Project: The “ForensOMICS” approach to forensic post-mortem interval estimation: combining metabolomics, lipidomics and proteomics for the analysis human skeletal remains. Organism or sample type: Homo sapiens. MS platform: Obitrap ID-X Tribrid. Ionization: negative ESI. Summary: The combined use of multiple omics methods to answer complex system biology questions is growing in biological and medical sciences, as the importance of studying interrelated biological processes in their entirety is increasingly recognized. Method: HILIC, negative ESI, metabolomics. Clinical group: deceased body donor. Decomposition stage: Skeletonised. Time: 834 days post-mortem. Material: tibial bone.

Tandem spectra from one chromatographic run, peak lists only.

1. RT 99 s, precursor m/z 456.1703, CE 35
m/z  abundance [%]
112.985  100
410.202  54
68.995  22
366.175  16
410.240  15
352.161  12
410.169  11
153.066  10
242.211  9
200.785  9

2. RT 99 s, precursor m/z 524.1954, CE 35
m/z  abundance [%]
112.985  100
478.239  14
496.250  10
194.050  9
445.966  8
480.223  8
283.315  8
406.379  8
219.926  8

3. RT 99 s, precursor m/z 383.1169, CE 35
m/z  abundance [%]
112.985  100
68.995  58
142.916  20
80.045  19
73.911  19
260.822  17
157.179  17
362.296  17
77.979  16
267.859  16

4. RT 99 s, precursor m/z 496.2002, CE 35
m/z  abundance [%]
112.985  100
164.034  21
450.235  17
130.071  15
478.171  13
293.053  11
324.831  11
230.013  11
82.024  11
314.758  11

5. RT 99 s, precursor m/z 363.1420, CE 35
m/z  abundance [%]
318.978  100
168.989  91
118.992  33
327.166  4
297.155  3

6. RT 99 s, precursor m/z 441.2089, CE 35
m/z  abundance [%]
112.985  100
395.204  36
68.995  31
441.210  12
153.066  7
330.978  6
170.092  5
127.051  5
311.887  5
405.190  5

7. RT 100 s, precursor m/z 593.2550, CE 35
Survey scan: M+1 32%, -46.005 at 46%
m/z  abundance [%]
518.242  100
548.251  69
548.285  53
112.985  29
153.066  15
297.156  14
269.002  14
295.175  14
127.050  13
217.800  12

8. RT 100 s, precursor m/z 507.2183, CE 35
m/z  abundance [%]
461.213  100
318.979  61
479.260  39
329.231  33
461.250  28
311.136  26
96.960  23
419.145  23
77.958  22
112.985  21

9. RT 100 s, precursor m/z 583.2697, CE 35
m/z  abundance [%]
537.278  100
112.985  99
547.249  80
368.975  46
517.240  39
493.239  33
129.066  30
545.428  27
511.844  25
191.842  24

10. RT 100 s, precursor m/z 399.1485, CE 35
m/z  abundance [%]
112.985  100
68.995  36
353.181  31
302.968  10
217.854  9
123.145  9
110.127  8
127.051  8
80.099  8

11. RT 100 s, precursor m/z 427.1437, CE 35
m/z  abundance [%]
112.985  100
381.193  27
68.995  19
342.978  11
241.885  9
331.201  9

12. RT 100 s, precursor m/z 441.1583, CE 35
m/z  abundance [%]
112.985  100
395.204  41
68.995  28
153.066  10
320.375  7
342.263  6
67.035  6
200.921  6

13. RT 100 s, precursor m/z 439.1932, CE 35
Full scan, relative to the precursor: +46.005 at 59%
m/z  abundance [%]
112.985  100
393.185  58
241.130  47
439.197  30
68.995  28
393.222  19
184.108  18
158.975  18
117.149  18
411.201  18

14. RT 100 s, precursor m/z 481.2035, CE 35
m/z  abundance [%]
435.234  100
112.985  66
435.202  35
415.197  33
445.209  22
437.249  22
240.136  21
68.995  19
79.989  19
153.066  18

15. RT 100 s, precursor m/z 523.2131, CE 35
m/z  abundance [%]
477.245  100
392.975  99
112.985  36
447.233  30
477.208  24
479.298  20
477.281  19
443.261  14
236.104  14
487.231  13

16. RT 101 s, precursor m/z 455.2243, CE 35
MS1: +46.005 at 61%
m/z  abundance [%]
411.235  100
411.200  52
112.985  36
392.975  36
158.974  16
100.933  13
68.995  12
421.219  11
257.870  10
240.133  9

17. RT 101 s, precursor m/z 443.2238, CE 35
m/z  abundance [%]
397.220  100
112.985  48
127.050  20
68.995  19
170.092  17
158.975  16
397.187  16
212.197  16
157.836  15
115.920  14

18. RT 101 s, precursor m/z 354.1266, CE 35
m/z  abundance [%]
112.985  100
310.078  74
68.995  47
282.083  17
249.982  9
295.055  9
184.108  7
251.999  6
258.185  5
153.066  5

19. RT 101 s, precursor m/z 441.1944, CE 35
m/z  abundance [%]
112.985  100
395.202  84
68.995  26
377.192  15
170.093  15
151.087  13
318.098  13
241.130  13
200.224  12
159.993  12

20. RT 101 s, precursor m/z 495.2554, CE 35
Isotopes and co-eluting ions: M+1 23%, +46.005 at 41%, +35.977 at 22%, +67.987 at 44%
m/z  abundance [%]
451.266  100
451.229  70
451.328  22
112.985  18
295.176  15
451.195  15
407.204  15
469.276  12
323.206  11
172.109  10

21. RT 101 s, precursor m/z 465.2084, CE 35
m/z  abundance [%]
269.160  100
419.208  80
465.208  49
89.024  43
283.220  43
67.016  39
73.104  39
447.837  38
392.117  38
72.036  37

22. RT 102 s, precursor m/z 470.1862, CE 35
m/z  abundance [%]
424.218  100
424.254  39
412.217  26
268.165  19
112.985  18
153.066  16
382.208  15
226.155  14
186.124  14
369.281  11

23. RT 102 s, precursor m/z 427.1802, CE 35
m/z  abundance [%]
381.213  100
112.985  82
381.189  33
240.133  23
383.202  21
420.979  19
180.799  19
153.066  19
127.050  18
123.134  18

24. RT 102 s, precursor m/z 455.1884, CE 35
m/z  abundance [%]
409.220  100
112.985  33
391.233  14
411.103  12
409.246  11
123.130  11
92.910  9
153.913  9
353.322  9
69.938  9

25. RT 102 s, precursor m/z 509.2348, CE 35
m/z  abundance [%]
463.229  100
463.266  81
368.974  51
418.973  32
127.050  31
168.988  29
433.227  26
507.229  19
304.870  17
161.136  16

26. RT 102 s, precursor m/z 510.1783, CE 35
m/z  abundance [%]
112.985  100
464.226  91
223.071  48
240.135  46
135.049  42
223.133  40
167.081  37
210.958  35
305.219  35
122.837  33

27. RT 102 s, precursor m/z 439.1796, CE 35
m/z  abundance [%]
393.186  100
96.960  51
112.985  51
439.173  42
252.993  39
68.995  39
283.204  35
144.853  34
73.080  31

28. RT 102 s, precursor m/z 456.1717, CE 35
m/z  abundance [%]
410.239  100
410.203  46
240.134  24
378.178  16
224.103  13
112.985  12
169.097  9
153.066  9
380.191  7
390.214  6

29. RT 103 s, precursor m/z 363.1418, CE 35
m/z  abundance [%]
318.978  100
168.988  87
61.988  29
118.992  28
327.166  20
297.155  13
317.163  12
327.202  11
299.170  6
257.132  6

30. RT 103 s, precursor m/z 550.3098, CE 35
m/z  abundance [%]
293.174  100
504.250  94
236.105  80
221.153  75
474.234  53
228.135  26
474.775  23
506.273  22
240.134  21
208.086  20

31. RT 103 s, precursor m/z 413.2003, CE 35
m/z  abundance [%]
168.988  100
368.974  85
218.985  26
118.992  11
367.197  9
127.051  4
112.985  4

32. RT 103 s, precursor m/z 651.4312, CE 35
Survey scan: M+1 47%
m/z  abundance [%]
651.431  100
605.340  13
412.280  8
225.148  4
242.175  4
425.275  3
293.187  3
426.294  3
151.087  3
243.158  3

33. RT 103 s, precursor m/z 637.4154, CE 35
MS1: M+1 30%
m/z  abundance [%]
637.416  100
591.323  15
412.279  8
265.146  5
297.151  5
311.196  5
398.261  4
184.926  4
563.413  4
225.149  4

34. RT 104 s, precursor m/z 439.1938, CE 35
m/z  abundance [%]
158.974  100
112.985  95
393.188  79
309.222  69
230.199  68
255.921  65
140.066  64
103.976  64
271.056  63
280.984  60

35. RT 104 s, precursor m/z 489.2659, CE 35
m/z  abundance [%]
112.985  100
453.245  86
453.281  80
443.281  64
371.752  43
338.346  43
181.932  40
162.938  39
108.003  39
100.933  37

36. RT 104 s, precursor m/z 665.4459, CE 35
m/z  abundance [%]
665.447  100
265.146  11
297.152  9
426.294  8
619.357  6
224.113  6
270.205  5
342.407  5
239.163  5
258.168  5

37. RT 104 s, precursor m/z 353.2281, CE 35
m/z  abundance [%]
309.075  100
307.176  25
325.186  24
153.066  15
61.988  14
281.080  12
127.051  11
240.135  10
66.981  10
184.108  10

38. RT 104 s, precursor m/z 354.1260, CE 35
m/z  abundance [%]
112.985  100
310.079  46
68.995  41
249.983  31
322.200  29
61.988  26
299.199  25
340.943  24
226.020  24
343.661  23

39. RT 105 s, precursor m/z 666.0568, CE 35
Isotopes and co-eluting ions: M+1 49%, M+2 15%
m/z  abundance [%]
666.057  100
620.064  4
636.058  2
184.039  2
358.999  2
515.043  2
249.054  1
652.054  1
543.038  1
486.029  1

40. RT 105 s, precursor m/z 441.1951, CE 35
m/z  abundance [%]
112.985  100
395.230  94
297.152  70
395.204  54
212.139  37
190.821  36
147.820  32
100.933  32
68.995  32
82.083  29

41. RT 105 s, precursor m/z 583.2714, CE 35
m/z  abundance [%]
297.151  100
311.167  92
537.340  44
537.266  39
537.304  32
174.955  27
312.170  21
112.985  19
469.275  18
507.459  17

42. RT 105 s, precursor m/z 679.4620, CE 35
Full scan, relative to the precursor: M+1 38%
m/z  abundance [%]
679.462  100
297.151  10
311.166  10
265.147  8
440.311  8
270.205  7
425.275  7
633.335  6
253.179  4
108.126  4

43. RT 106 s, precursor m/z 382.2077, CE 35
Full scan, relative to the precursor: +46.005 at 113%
m/z  abundance [%]
337.187  100
315.253  86
337.236  27
208.126  20

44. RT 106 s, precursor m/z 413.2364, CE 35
m/z  abundance [%]
367.233  100
168.988  58
368.975  47
367.197  23
218.985  15
112.985  14
141.102  13
339.237  12
277.183  11
118.970  8

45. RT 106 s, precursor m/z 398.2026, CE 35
m/z  abundance [%]
352.198  100
112.985  42
200.139  28
370.210  20
370.243  20
198.124  16
92.984  15
360.736  14
194.117  13
186.123  13

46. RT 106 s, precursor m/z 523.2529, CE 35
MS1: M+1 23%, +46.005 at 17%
m/z  abundance [%]
523.254  100
392.975  66
311.170  38
417.212  36
265.146  21
297.152  19
112.985  15
477.244  14
477.279  13
172.108  12

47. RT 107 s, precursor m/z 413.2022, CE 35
m/z  abundance [%]
367.234  100
168.988  36
368.975  32
277.183  21
367.195  19
112.985  17
218.985  16
339.239  12
169.097  10
323.171  9

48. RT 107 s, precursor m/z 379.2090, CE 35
m/z  abundance [%]
311.167  100
174.955  11
183.011  7
146.960  4

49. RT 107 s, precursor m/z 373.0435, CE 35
m/z  abundance [%]
327.202  100
327.166  42
327.238  35
297.155  29
357.013  18
151.087  13
309.190  12
129.103  11
127.051  11
297.191  11

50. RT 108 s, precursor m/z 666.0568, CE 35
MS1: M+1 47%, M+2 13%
m/z  abundance [%]
666.057  100
620.064  4
636.059  2
184.039  2
358.998  2
515.044  1
311.167  1
249.054  1
652.055  1
221.060  1

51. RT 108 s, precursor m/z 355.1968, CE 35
m/z  abundance [%]
327.202  100
309.189  63
297.151  57
309.153  55
291.195  55
355.196  45
129.102  41
309.208  39
112.985  29
184.001  26

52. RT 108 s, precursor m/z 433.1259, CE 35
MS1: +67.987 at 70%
m/z  abundance [%]
297.151  100
365.139  13
433.127  11
387.203  10
227.046  6
327.165  4
389.063  4

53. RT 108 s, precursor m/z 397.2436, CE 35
m/z  abundance [%]
351.202  100
96.959  94
242.187  55
143.118  50
397.248  48
169.097  48
341.255  47
353.252  41
369.213  39
312.170  37

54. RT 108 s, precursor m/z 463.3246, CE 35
m/z  abundance [%]
311.167  100
357.262  83
417.319  72
375.273  44
417.214  41
174.955  19
417.249  18
277.183  18
369.448  10
112.985  10

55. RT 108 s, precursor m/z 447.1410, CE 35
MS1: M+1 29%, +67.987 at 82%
m/z  abundance [%]
311.167  100
379.154  12
174.955  11
341.181  5
242.942  4
401.218  3

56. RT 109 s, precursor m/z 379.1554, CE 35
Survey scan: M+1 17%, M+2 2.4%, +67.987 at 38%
m/z  abundance [%]
311.167  100
174.955  7
183.011  7

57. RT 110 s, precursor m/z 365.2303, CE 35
m/z  abundance [%]
297.151  100
183.011  8
297.242  4

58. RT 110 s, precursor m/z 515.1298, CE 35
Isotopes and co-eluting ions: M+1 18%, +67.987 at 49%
m/z  abundance [%]
311.167  100
379.154  17
174.955  12
112.985  4
242.942  4
469.279  3
100.933  3
158.975  3

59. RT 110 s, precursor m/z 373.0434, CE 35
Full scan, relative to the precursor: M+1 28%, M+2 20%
m/z  abundance [%]
357.012  100
327.202  72
327.238  51
225.007  40
327.166  24
358.991  21
373.043  18
297.192  16
297.156  14
208.975  13

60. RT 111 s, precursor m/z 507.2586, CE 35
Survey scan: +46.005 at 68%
m/z  abundance [%]
507.259  100
401.218  37
297.151  33
100.933  19
353.783  17
311.166  16
325.184  15
461.255  14
184.051  14
471.073  13
